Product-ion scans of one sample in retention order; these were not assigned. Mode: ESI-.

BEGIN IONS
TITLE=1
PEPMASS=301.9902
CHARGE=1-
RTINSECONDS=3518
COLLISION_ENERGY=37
126.9054 100
102.0562 3
71.0557 7
END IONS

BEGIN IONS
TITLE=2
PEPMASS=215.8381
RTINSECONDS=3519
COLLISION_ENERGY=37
215.8382 100
187.7955 2
126.9052 43
71.0308 17
END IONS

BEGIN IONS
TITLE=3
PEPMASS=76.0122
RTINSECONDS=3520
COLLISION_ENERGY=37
76.0123 100
73.6636 9
71.1009 28
71.0969 20
54.3005 7
END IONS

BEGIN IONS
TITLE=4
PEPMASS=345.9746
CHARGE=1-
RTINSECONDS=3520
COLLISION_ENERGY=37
246.7569 19
100.9464 100
92.9307 19
END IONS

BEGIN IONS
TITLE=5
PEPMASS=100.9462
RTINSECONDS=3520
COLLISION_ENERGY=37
100.9463 100
84.9513 5
END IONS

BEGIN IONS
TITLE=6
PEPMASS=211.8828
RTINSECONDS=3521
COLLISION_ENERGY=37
181.6654 9
142.2833 9
138.8458 8
126.9051 100
113.1088 10
109.4802 8
90.3574 7
55.7205 8
END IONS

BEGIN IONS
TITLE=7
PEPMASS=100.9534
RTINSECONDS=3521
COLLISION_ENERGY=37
84.9513 100
END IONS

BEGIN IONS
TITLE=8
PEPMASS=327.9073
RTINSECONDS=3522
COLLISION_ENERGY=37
126.9053 100
END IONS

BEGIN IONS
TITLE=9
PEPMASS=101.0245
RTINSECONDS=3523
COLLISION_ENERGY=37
84.9515 100
END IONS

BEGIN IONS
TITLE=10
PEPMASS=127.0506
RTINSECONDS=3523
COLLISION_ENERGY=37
127.0515 1
126.9053 100
END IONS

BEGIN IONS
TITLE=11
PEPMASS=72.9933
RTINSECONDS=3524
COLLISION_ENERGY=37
72.9934 100
72.3962 66
END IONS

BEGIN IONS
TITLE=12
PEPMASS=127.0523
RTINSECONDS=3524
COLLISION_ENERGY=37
127.0519 1
126.9054 100
END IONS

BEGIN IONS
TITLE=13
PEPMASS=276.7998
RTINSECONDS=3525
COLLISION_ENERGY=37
276.8000 95
126.9054 100
END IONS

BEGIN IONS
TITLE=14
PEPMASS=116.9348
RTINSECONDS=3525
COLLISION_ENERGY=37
116.9350 100
103.3908 8
92.2439 10
90.7301 10
78.7314 8
73.0296 50
72.1643 10
71.3325 44
52.4219 7
50.4165 8
END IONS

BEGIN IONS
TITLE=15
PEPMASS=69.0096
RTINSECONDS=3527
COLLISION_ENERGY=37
50.5298 100
END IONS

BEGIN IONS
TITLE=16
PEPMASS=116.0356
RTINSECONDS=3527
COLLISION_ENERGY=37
91.5990 64
89.0149 100
72.3968 90
70.1875 70
69.4720 64
51.3648 67
END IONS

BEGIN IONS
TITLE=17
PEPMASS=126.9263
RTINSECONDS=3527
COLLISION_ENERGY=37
127.0514 1
126.9053 100
END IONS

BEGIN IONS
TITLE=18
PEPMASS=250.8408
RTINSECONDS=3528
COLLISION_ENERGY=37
250.8400 9
126.9053 19
100.9464 100
72.6863 6
54.3481 4
END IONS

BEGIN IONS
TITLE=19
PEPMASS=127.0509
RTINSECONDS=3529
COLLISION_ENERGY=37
127.0497 1
126.9053 100
END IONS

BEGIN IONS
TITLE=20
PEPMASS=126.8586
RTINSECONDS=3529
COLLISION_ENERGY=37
127.0517 1
126.9054 100
END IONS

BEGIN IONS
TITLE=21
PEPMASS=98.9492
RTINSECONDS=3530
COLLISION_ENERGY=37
98.9493 100
82.9543 4
END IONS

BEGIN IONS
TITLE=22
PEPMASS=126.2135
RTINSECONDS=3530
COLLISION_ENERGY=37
126.2127 100
96.1786 57
93.8723 52
73.4293 61
72.3957 64
59.2510 47
53.7266 46
END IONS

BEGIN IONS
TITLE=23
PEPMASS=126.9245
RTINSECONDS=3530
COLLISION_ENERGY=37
127.0481 1
126.9054 100
126.7576 1
END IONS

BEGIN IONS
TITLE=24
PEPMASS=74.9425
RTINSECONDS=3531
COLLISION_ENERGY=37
72.9933 100
71.9497 12
END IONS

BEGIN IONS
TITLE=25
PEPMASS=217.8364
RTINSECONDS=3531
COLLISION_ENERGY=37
217.8361 100
165.9660 7
153.0281 7
126.9051 58
END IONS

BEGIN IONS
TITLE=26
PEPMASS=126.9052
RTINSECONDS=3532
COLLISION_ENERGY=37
126.9054 100
END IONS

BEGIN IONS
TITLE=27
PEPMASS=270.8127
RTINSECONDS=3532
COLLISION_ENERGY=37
126.9054 100
END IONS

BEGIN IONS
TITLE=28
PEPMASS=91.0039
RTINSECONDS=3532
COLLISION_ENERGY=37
82.0101 90
70.6821 87
69.0314 88
57.2830 92
55.3334 100
END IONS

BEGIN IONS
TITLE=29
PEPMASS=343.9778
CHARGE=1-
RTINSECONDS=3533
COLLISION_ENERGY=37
123.1577 6
98.9493 100
77.3887 5
72.6475 9
67.7183 6
61.6106 5
53.2048 5
END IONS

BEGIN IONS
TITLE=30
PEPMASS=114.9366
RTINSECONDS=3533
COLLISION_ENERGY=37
114.9365 100
57.1974 4
56.9566 4
50.4777 3
END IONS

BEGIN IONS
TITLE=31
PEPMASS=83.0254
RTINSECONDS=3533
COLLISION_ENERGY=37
83.0253 100
61.9775 5
END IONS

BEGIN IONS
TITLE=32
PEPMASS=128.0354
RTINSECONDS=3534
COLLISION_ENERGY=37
128.0354 100
109.9672 16
109.8825 18
71.2371 36
71.2331 47
68.3736 15
67.3400 16
END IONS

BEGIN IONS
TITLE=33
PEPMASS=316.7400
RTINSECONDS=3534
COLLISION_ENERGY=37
316.7404 100
304.0947 5
180.5612 4
126.9051 29
113.1876 4
96.1911 3
72.3966 5
69.3705 4
66.5884 4
59.7152 3
END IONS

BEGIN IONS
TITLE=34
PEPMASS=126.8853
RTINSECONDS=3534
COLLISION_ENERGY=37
127.0499 1
126.9055 100
END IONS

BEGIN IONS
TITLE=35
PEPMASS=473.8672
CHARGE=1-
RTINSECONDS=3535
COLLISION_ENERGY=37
276.8001 100
126.9054 88
97.3827 6
91.7926 4
79.6038 4
71.2288 20
71.2253 4
66.7297 3
66.7230 3
63.1216 3
51.0047 4
END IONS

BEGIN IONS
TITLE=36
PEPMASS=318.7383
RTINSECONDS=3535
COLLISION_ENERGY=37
318.7381 100
161.1087 7
126.9053 13
55.9731 7
END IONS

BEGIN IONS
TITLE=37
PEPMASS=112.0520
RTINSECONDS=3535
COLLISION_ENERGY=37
112.0519 100
83.6826 11
END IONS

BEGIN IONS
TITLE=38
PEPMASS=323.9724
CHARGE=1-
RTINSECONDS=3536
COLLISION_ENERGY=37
316.3474 2
251.9510 10
174.0776 3
165.8905 3
126.9052 100
102.0560 3
END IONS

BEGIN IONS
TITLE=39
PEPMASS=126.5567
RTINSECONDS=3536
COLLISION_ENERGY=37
127.0483 1
126.9053 100
END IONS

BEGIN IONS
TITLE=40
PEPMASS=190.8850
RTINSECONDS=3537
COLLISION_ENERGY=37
190.8850 100
185.1613 8
174.8900 45
97.0303 7
52.0530 7
END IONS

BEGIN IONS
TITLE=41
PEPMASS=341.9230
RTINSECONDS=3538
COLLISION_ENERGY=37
179.7612 3
174.7086 4
136.7878 3
126.9052 100
110.9024 3
72.3859 6
60.5975 3
53.3729 3
END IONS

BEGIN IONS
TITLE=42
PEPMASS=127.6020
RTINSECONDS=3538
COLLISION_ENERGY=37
103.7255 79
92.0239 79
89.7925 100
75.8687 83
73.1684 84
71.3840 73
50.1771 85
END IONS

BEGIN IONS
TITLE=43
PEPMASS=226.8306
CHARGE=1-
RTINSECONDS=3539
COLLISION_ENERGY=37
226.8309 100
99.9259 73
84.8618 4
54.6782 4
53.2470 4
END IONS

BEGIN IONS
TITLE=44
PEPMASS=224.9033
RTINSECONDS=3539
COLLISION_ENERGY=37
188.1061 3
137.8082 3
126.9054 100
93.8818 3
65.7586 3
END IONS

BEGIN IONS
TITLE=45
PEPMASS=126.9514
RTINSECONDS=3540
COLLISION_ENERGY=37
126.9054 100
END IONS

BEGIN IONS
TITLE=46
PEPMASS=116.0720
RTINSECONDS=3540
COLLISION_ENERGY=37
82.7205 96
75.5263 86
73.1270 100
68.2658 90
67.2524 80
66.1918 83
62.6424 86
59.0250 99
53.1538 88
END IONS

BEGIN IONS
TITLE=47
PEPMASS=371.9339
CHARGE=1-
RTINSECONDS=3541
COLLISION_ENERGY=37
126.9053 100
END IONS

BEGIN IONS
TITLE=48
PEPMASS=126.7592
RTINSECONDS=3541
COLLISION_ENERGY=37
127.0494 1
126.9053 100
END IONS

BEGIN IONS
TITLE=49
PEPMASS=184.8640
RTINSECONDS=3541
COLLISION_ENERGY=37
184.8640 46
178.9800 4
169.4597 4
126.9053 100
86.6369 4
66.1042 4
END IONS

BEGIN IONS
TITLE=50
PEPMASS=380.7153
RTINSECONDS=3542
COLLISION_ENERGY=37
380.7156 12
126.9052 100
END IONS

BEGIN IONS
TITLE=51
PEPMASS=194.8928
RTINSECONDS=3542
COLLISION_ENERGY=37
194.8918 4
126.9052 100
END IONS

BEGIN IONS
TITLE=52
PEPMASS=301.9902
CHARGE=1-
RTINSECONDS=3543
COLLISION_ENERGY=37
276.1544 2
187.9599 2
126.9053 100
102.0564 3
71.0551 12
END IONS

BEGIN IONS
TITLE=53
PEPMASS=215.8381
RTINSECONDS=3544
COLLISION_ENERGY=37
215.8384 100
210.9747 2
126.9053 45
73.0667 3
END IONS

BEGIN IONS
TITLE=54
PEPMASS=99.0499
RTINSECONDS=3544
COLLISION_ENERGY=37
99.0481 21
82.9544 100
END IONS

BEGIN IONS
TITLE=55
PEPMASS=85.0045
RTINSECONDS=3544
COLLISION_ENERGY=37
85.0047 100
END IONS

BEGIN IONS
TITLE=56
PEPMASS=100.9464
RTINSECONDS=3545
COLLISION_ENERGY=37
100.9463 100
84.9513 4
END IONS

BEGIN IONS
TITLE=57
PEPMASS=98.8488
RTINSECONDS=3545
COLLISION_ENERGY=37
82.9544 100
END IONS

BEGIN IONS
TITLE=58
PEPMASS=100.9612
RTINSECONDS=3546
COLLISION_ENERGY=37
84.9515 100
END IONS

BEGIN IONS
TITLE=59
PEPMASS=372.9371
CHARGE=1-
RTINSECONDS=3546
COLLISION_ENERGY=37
126.9054 100
71.7263 4
71.7227 3
END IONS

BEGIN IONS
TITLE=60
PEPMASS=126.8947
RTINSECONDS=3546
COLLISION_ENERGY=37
127.0492 1
126.9052 100
END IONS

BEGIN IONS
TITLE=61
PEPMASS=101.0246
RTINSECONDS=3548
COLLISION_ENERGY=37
84.9514 100
END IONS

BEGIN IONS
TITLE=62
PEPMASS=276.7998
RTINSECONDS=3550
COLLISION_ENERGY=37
276.8000 83
126.9054 100
END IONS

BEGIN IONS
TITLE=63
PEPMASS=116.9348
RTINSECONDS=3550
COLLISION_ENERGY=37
116.9350 100
114.2666 7
93.7140 7
93.4913 7
73.0296 44
71.3323 43
END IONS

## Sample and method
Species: Mus musculus
Instrument: Thermo Q Exactive Plus Orbitrap
Material: primary hepatocytes
Genotype: GLS2 knockout
Time: 60 min after glutamine
Treatment: 5 mM glutamine resupply after glutamine-free medium
Sample: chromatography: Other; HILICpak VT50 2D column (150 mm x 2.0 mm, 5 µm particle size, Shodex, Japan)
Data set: GLS2KO vs WT mouse hepatocytes
Accession: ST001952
